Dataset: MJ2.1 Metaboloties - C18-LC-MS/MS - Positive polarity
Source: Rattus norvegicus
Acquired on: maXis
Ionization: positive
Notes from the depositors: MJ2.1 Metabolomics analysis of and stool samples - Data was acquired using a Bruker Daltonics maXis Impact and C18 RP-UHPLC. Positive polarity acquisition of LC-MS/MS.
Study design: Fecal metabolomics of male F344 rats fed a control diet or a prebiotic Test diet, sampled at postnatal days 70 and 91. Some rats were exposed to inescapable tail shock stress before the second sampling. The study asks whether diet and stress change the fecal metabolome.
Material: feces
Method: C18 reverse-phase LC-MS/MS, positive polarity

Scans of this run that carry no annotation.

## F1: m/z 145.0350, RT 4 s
over 50%: 84.9597 122.0192 | 15 to 50%: 102.9702 120.9808 | 4 to 15%: 56.9653 97.0075 121.9661 | up to 4%: 85.9631 134.0124 138.9916 145.0353

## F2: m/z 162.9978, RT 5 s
over 50%: 116.9660 139.9820 | 15 to 50%: 84.9597 102.9701 140.0297 | 4 to 15%: 80.9451 105.0334 120.9808 134.0121 138.9858 140.9817 143.9965 | up to 4%: 55.9347 98.9556

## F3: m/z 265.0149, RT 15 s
over 50%: 122.0712 218.9837 | 15 to 50%: 144.0477 | 4 to 15%: 98.9753 116.9858 144.9808 158.9964 162.9916 177.0069 190.9885 200.9727 219.9846 241.9993 | up to 4%: 81.0449 112.8956 134.9966

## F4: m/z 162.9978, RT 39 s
over 50%: 116.9661 139.9821 | 15 to 50%: 84.9597 140.0298 | 4 to 15%: 80.9451 98.9556 102.9701 105.0333 120.9806 134.0125 140.9822 | up to 4%: 56.9653 117.9656 138.9850

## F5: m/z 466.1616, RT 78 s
over 50%: 466.1620 | 15 to 50%: 169.0967 | 4 to 15%: 72.0811 98.9196 127.0859 172.0625 223.2805 337.1765 343.3699 355.1266 395.9307 409.1112 427.7099

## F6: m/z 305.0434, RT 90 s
over 50%: 264.0172 282.0279 | 15 to 50%: 86.0963 | 4 to 15%: 76.9987 136.0751 238.0376 256.0486 | up to 4%: 67.0087

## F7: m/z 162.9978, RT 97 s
over 50%: 116.9660 139.9820 | 15 to 50%: 84.9597 140.0295 | 4 to 15%: 80.9451 98.9554 102.9700 120.9806 | up to 4%: 105.0334 115.9703 134.0122 138.9859 140.9826 143.9968

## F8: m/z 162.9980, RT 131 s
over 50%: 139.9821 | 15 to 50%: 84.9597 116.9660 140.0298 | 4 to 15%: 80.9452 98.9556 102.9701 120.9808 138.9850 140.9825 | up to 4%: 105.0333 134.0123

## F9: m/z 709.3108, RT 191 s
over 50%: 377.1707 502.2546 | 15 to 50%: 466.2330 484.2454 591.3169 609.3277 | 4 to 15%: 86.0966 180.1021 299.1372 301.1541 343.1635 359.1590 363.1537 378.1736 424.2196 503.2556 | up to 4%: 83.0857 126.0915 287.1382 289.1531 303.1699 329.1494 330.1821 361.1753 467.2360 485.2454 486.2578 592.3215 610.3286 627.3400

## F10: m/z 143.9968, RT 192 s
over 50%: 84.9598 | 15 to 50%: 79.0180 88.0232 102.9702 120.9808 122.0192 | 4 to 15%: 56.9653 70.0128 97.0075 120.0235 121.9660 134.0123 | up to 4%: 97.0282 116.0021 138.9915 143.9969

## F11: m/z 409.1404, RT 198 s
over 50%: 327.1677 | 15 to 50%: 202.0838 | 4 to 15%: 86.0963 148.0733 328.1694 | up to 4%: 70.0655 180.1018

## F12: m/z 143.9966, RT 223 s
over 50%: 79.0180 84.9597 88.0232 122.0192 | 15 to 50%: 56.9652 102.9702 120.9808 | 4 to 15%: 70.0128 97.0076 97.0284 120.0236 121.9660 134.0124 138.9917 | up to 4%: 60.9581 116.0018 143.9970

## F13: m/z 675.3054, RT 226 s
over 50%: 343.1654 | 15 to 50%: 344.1712 359.1598 468.2492 550.2206 | 4 to 15%: 301.1536 469.2515 484.2443 593.3344 | up to 4%: 126.0913 164.0705 210.1125

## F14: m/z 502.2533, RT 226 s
over 50%: 209.1047 333.1804 | 15 to 50%: 210.1122 345.1447 377.2855 395.2944 413.3049 | 4 to 15%: 109.1012 148.0757 194.0809 301.1544 334.1839 431.3157 485.2846 | up to 4%: 55.0547 81.0701 86.0964 93.0700 95.0854 107.0856 121.1014 125.0954 127.1115 133.1016 145.1013 157.1006 180.1015 185.1323 197.1323 251.1790 269.1901 273.1593 359.2737 361.1402 460.2072 470.2286

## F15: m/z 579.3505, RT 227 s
over 50%: 579.3534 | 4 to 15%: 86.0965 561.3432 | up to 4%: 136.0756

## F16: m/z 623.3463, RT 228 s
over 50%: 344.1727 466.2323 591.3184 | 15 to 50%: 140.0677 299.1378 301.1542 343.1651 467.2369 468.2479 592.3195 | 4 to 15%: 86.0964 164.0705 180.1018 231.1130 285.1578 329.1492 345.1776 414.6705 | up to 4%: 121.9530

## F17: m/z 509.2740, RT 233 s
over 50%: 180.1019 | 15 to 50%: 144.0808 | 4 to 15%: 168.1018 181.1052 217.0973 293.1850 305.1852 | up to 4%: 126.0913 509.2680

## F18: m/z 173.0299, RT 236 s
over 50%: 122.0192 150.0142 | 4 to 15%: 99.0033 130.9664 132.0033 148.9770 161.0540 | up to 4%: 125.9608 149.9402

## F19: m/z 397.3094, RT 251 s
over 50%: 81.0700 379.3010 397.3130 | 15 to 50%: 95.0855 107.0854 109.1010 121.1012 133.1011 145.1009 157.1015 159.1167 185.1322 253.1948 272.1263 | 4 to 15%: 69.0703 85.0647 93.0698 105.0701 119.0853 121.0652 131.0861 137.1324 143.0859 147.1169 161.0960 161.1323 173.1319 183.1167 195.1165 197.1333 199.1474 211.1473 231.1752 239.1792 271.2032 361.2377

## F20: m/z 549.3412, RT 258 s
over 50%: 300.1822 549.3405 | 15 to 50%: 299.1746 | 4 to 15%: 301.1867 424.2593 425.2668 499.2586 | up to 4%: 227.1547 426.2724 463.2363 481.2467

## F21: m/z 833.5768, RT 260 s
over 50%: 353.2476 371.2581 | 15 to 50%: 335.2367 389.2687 | 4 to 15%: 145.1010 157.1012 159.1170 197.1325 311.1997 317.2265 343.2643 354.2502 355.2639 372.2621 407.2787 | up to 4%: 81.0699 95.0854 121.1012 147.1168 171.1170 173.1326 175.1124 207.1384 325.2524 336.2395 341.2469 373.2756 390.2711

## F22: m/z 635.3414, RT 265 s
over 50%: 331.1624 | 15 to 50%: 202.0838 | 4 to 15%: 140.0687 148.0730 204.0630 206.0786 327.1676 332.1661 635.3358 | up to 4%: 452.2499

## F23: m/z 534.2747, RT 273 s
over 50%: 447.2414 465.2522 | 15 to 50%: 411.2201 429.2306 | 4 to 15%: 362.2314 448.2429 466.2562 483.2618 511.2576 | up to 4%: 140.0680

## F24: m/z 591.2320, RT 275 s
over 50%: 466.1492 | 15 to 50%: 285.0742 330.0966 591.2293 | 4 to 15%: 83.0854 126.0914 140.0679 165.0184 183.0288 304.1166 448.1380 467.1519 | up to 4%: 55.0548 80.9895 117.9366 138.0714 156.8100 166.0873 180.1024 217.0686 220.0961 270.0762 313.1770 328.0793 353.6538

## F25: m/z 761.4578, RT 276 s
over 50%: 353.1723 | 15 to 50%: 355.1882 429.2608 431.2765 | 4 to 15%: 337.1769 354.1748 356.1897 430.2657 432.2811

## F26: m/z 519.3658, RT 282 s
over 50%: 519.3614 | 4 to 15%: 81.0700 95.0853 98.0143 107.0489 107.0849 121.1013 123.1165 133.1008 140.0685 145.0862 145.1840 171.1176 418.7307 495.2800 501.3203 516.4332

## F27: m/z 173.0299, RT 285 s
over 50%: 122.0191 150.0141 | 4 to 15%: 99.0032 132.0036 148.9765 149.9405 | up to 4%: 125.9612

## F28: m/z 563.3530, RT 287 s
over 50%: 563.3572 | 4 to 15%: 175.1505 393.1159 410.3136 545.3470

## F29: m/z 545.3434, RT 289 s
over 50%: 545.3514 | 15 to 50%: 527.3435 | up to 4%: 65.0004 107.0856 124.9479 140.0679 181.1219 268.2169

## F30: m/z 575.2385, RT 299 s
over 50%: 330.0968 450.1544 | 15 to 50%: 575.2382 | 4 to 15%: 270.0752 312.0855 331.1005 451.1575 | up to 4%: 55.0548 83.0856 126.0915 147.0443 148.0754 166.0861 202.0866 304.1156 429.2010
